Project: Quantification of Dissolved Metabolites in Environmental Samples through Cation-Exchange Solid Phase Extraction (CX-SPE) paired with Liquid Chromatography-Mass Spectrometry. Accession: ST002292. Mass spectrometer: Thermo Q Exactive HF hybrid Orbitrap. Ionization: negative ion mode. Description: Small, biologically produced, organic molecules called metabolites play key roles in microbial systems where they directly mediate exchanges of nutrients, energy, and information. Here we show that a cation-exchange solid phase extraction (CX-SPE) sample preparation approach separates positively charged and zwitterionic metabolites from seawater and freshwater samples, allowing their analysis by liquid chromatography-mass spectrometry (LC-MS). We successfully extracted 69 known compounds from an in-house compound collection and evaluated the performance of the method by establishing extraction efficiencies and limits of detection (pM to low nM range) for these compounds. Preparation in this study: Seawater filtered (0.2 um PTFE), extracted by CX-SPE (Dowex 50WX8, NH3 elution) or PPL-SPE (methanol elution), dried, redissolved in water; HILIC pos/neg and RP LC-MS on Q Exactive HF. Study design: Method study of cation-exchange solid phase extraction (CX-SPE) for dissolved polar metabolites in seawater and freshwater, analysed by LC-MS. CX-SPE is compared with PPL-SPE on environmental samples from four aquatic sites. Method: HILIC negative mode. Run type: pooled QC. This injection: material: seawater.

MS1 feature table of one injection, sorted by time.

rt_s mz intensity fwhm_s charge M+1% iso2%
640 93.020 4.1e4 17 - - -
640 139.062 4.0e4 13 - - -
640 240.089 4.0e4 12 - - -
640 109.051 3.8e4 14 - - -
641 72.992 1.7e5 5 - - -
641 108.056 1.6e5 12 - - -
641 201.078 1.2e5 34 - - -
641 158.047 1.1e5 6 - - -
641 178.062 9.9e4 6 - - -
641 228.089 9.7e4 11 - - -
641 88.987 9.0e4 8 - - -
641 205.073 8.3e4 6 - - -
641 199.062 6.7e4 14 - - -
641 255.101 6.5e4 12 - - -
641 95.060 6.5e4 10 - - -
641 204.089 6.4e4 14 - - -
641 230.105 6.3e4 14 - - -
641 180.078 5.9e4 13 - - -
641 135.019 5.3e4 13 - - -
641 134.046 5.1e4 11 - - -
641 61.004 4.9e4 23 - - -
641 84.027 4.8e4 25 - - -
641 197.083 4.6e4 25 - - -
641 215.069 4.5e4 40 - - -
641 244.084 4.5e4 11 - - -
641 112.051 4.1e4 11 - - -
641 217.084 4.1e4 7 - - -
641 230.069 3.8e4 12 - - -
641 141.066 3.7e4 22 - - -
646 114.935 1.3e5 16 - - -
646 223.003 5.0e4 11 - - -
648 96.984 2.4e5 437 - - -
649 165.040 1.2e5 93 - - -
649 155.059 1.2e5 22 - - -
649 155.009 7.5e4 11 - - -
650 139.006 2.2e5 127 - - -
650 154.062 2.1e5 34 - - -
650 473.284 4.1e4 20 - - -
650 195.906 3.9e4 10 - - -
651 61.001 3.5e5 10 - - -
651 210.079 1.3e5 26 - - -
651 114.935 1.3e5 8 - - -
651 155.036 7.8e4 14 - - -
651 207.089 4.7e4 11 - - -
651 115.050 4.6e4 22 - - -
651 137.054 4.4e4 9 - - -
651 252.101 3.7e4 18 - - -
651 132.030 3.7e4 14 - - -
651 108.032 3.7e4 18 - - -
652 93.045 5.2e4 19 - - -
652 135.044 5.2e4 26 - - -
654 288.121 2.0e5 16 - - -
655 61.036 5.6e4 43 - - -
655 179.035 3.8e4 8 - - -
656 167.053 6.9e4 8 - - -
656 153.981 5.2e4 9 - - -
659 156.951 4.1e4 51 - - -
659 258.922 3.9e4 17 - - -
660 114.935 1.2e5 6 - - -
660 88.039 8.8e4 27 - - -
660 287.912 4.3e4 96 - - -
661 130.050 1.7e5 13 - - -
661 91.058 1.6e5 13 - - -
661 61.027 5.1e4 6 - - -
662 61.017 1.3e5 7 - - -
662 167.053 5.8e4 22 - - -
662 94.963 5.4e4 34 - - -
662 212.018 5.1e4 59 - - -
663 125.899 7.9e4 15 - - -
663 227.058 3.9e4 8 - - -
663 228.070 3.9e4 85 - - -
664 71.013 3.2e5 17 - - -
664 191.493 1.2e5 17 2 23 -
664 127.039 4.3e4 66 - - -
665 234.922 8.8e4 156 - - -
665 131.045 8.5e4 12 - - -
665 808.121 8.4e4 12 - - -
665 191.989 6.7e4 21 - - -
665 404.058 5.3e4 13 - - -
666 254.698 1.0e5 18 - - -
666 377.984 8.4e4 107 - - -
666 61.027 5.3e4 11 - - -
667 114.935 1.4e5 8 - - -
667 233.925 1.3e5 104 - - -
668 403.557 1.2e5 16 - - -
669 143.034 1.1e5 22 - - -
670 310.903 1.2e5 98 - - -
670 74.961 4.1e4 11 - - -
671 114.935 1.2e5 7 - - -
671 272.884 5.0e4 8 - - -
671 195.906 5.0e4 18 - - -
671 157.012 3.9e4 108 - - -
672 187.062 2.0e5 86 - - -
672 121.040 1.9e5 22 - - -
672 216.089 1.7e5 6 - - -
672 89.014 1.4e5 28 - - -
672 200.986 1.3e5 18 - - -
672 117.045 7.5e4 6 - - -
672 115.029 7.3e4 23 - - -
672 134.972 5.8e4 148 - - -
